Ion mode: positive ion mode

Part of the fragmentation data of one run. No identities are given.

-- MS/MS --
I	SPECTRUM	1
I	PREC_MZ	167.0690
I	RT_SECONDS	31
m/e	RA
167.0679	59
149.0956	5
123.0343	4
120.0801	100

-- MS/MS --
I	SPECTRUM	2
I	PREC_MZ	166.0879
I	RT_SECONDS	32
m/e	RA
166.0864	51
131.0475	6
120.0804	100
103.0532	8

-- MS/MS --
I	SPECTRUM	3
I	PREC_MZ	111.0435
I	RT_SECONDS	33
m/e	RA
111.0431	100
97.9913	5

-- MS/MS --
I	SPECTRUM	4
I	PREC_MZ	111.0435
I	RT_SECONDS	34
m/e	RA
111.0422	100
106.0226	8
86.9958	10
83.0545	7

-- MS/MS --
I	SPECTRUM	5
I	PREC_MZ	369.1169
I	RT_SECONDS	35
m/e	RA
369.1141	100
367.1458	11
334.1953	7
266.1095	7
226.1092	6
209.0759	9
207.0615	9
188.0655	9
159.0797	7
125.0345	6

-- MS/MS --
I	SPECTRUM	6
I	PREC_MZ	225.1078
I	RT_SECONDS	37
m/e	RA
225.1091	100
209.0758	8
206.0756	13
191.0345	5
179.0766	7
178.0884	8
162.0952	6
159.0578	6
153.0434	6
122.0918	7

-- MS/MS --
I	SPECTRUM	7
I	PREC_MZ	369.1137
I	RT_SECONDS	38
m/e	RA
369.1150	100
334.1244	8
239.0871	17
226.0986	8
225.0712	28
211.0962	14
209.0802	8
170.0618	8
167.0764	9
155.1131	8

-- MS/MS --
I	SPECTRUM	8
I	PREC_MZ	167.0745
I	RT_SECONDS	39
m/e	RA
155.0525	60
149.0961	52
146.0377	54
144.0391	63
137.0247	48
121.1057	54
121.0279	65
109.0645	100
85.0658	71
84.9582	75

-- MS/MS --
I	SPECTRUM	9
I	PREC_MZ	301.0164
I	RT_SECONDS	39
m/e	RA
301.0165	19
299.1705	6
223.0581	17
222.0604	14
221.0596	100
204.0336	7
187.0925	5
186.0888	27
185.0821	9
184.0724	8

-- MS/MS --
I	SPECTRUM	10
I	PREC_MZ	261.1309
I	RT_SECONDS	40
m/e	RA
261.1320	100
219.0502	11
211.0278	9
172.1059	8
151.0730	8
147.0806	9
142.0521	13
139.1011	11
136.9313	19
81.0688	9

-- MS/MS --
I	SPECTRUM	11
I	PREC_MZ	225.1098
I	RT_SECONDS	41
m/e	RA
225.1097	100
221.0566	10
215.0674	10
206.0809	9
203.0508	13
164.0199	11
154.9452	13
127.0385	8
122.0944	9
97.0687	9

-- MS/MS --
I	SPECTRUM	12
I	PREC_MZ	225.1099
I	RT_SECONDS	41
m/e	RA
225.1077	100
206.0776	9
195.9664	6
181.1414	7
179.0517	7
177.0572	7
170.0610	7
165.0847	7
136.0453	7
95.0446	7

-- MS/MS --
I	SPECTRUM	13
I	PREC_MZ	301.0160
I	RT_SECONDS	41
m/e	RA
301.0159	22
299.1514	7
223.0535	21
222.0620	7
221.0597	100
204.0312	8
186.0906	34
185.0822	27
169.0882	5
137.0574	7

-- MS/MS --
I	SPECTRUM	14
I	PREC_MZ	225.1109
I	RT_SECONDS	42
m/e	RA
225.1093	100
208.0933	11
207.0178	9
167.0638	7
164.0511	7
140.0705	7
139.0085	8
114.9843	8
113.0036	11
99.0795	9

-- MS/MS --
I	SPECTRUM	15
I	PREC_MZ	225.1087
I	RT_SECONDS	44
m/e	RA
225.1087	100
217.0997	9
212.0612	6
208.0770	7
185.0092	6
180.0616	8
167.0714	8
152.8042	7
125.0244	6
112.0692	6

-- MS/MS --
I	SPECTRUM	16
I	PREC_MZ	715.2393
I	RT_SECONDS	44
m/e	RA
530.0714	7
438.9942	6
435.0764	6
413.1396	11
372.0802	6
370.1201	16
369.1120	100
360.9951	9
181.0062	8
168.0805	6

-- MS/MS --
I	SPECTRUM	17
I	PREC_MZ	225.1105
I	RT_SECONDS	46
m/e	RA
225.1096	100
207.1075	9
192.0530	17
191.0624	15
185.9840	11
178.0726	12
167.0704	14
150.0595	10
137.0538	9
134.9639	8

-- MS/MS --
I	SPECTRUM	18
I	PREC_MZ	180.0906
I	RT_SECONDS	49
m/e	RA
180.0876	80
171.0860	100
168.0564	9
162.0444	9
155.0396	12
144.1071	9
143.1028	15
140.0408	10
125.0926	15
119.0424	9

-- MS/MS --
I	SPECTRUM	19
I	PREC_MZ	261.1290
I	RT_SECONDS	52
m/e	RA
261.1314	100
218.0818	5
217.0770	4
199.0617	7
182.0826	5
181.0804	3
181.0540	3
180.0884	34
171.0859	36
143.0382	3

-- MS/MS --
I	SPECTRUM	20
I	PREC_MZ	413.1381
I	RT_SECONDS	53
m/e	RA
383.1140	86
342.1514	63
333.6525	54
253.0671	81
251.0886	86
250.0765	83
235.0851	73
223.0751	56
183.0967	100
181.0811	59

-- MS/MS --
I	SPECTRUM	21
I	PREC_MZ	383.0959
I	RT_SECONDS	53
m/e	RA
383.1004	100
381.1565	13
300.1042	10
227.1154	11
226.1135	28
225.1107	61
224.0638	11
223.0941	33
191.0910	11
183.1015	40

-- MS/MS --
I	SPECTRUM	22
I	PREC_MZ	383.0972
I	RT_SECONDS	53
m/e	RA
383.0942	100
381.1187	12
348.1063	10
306.0640	16
225.1095	80
223.0928	22
213.1046	14
195.0993	12
183.0994	17
181.0818	21

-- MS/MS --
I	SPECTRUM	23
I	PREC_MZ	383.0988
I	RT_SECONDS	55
m/e	RA
383.0941	80
226.1136	12
225.1089	100
223.0926	32
217.0861	12
196.0712	13
183.0995	30
121.1062	11
109.1019	12
97.0632	11

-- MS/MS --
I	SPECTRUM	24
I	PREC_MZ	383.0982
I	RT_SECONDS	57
m/e	RA
383.0945	100
225.1126	68
225.0135	11
223.0891	23
221.0768	11
221.0400	11
213.0734	9
185.0395	25
183.1024	30
181.0938	14

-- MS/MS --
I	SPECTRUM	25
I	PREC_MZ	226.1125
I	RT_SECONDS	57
m/e	RA
226.1105	70
207.1397	81
207.0982	70
185.9714	70
181.0831	100
171.0856	74
156.0252	70
121.0678	72
93.0311	62
83.9734	68

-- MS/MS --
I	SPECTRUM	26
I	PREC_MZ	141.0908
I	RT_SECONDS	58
m/e	RA
141.0934	52
123.0783	8
118.0443	16
117.0336	8
113.0956	13
107.0831	6
97.1057	8
97.0637	100
95.0870	7
81.0676	13

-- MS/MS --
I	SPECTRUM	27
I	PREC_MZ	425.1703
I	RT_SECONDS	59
m/e	RA
425.1742	100
269.0958	15
268.1222	16
267.1158	24
228.0587	12
226.1108	19
225.1132	31
183.0958	15
147.0396	15
139.0364	24

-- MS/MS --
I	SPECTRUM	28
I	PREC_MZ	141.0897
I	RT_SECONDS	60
m/e	RA
141.0909	72
127.0510	6
125.0974	10
123.0777	6
118.0425	6
113.0941	15
98.0680	7
97.0637	100
95.0837	8
81.0683	6

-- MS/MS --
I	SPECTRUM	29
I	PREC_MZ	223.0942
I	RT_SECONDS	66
m/e	RA
223.0953	100
207.9884	5
203.0824	5
199.0950	7
187.0972	8
179.0620	6
178.0827	8
172.0620	5
163.0325	7
141.0730	5

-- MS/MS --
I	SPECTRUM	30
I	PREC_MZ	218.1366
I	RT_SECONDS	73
m/e	RA
218.1351	8
208.0786	8
205.0698	10
200.1316	8
189.0646	8
183.1031	100
165.0848	13
141.0255	8
99.0421	9
97.0621	9
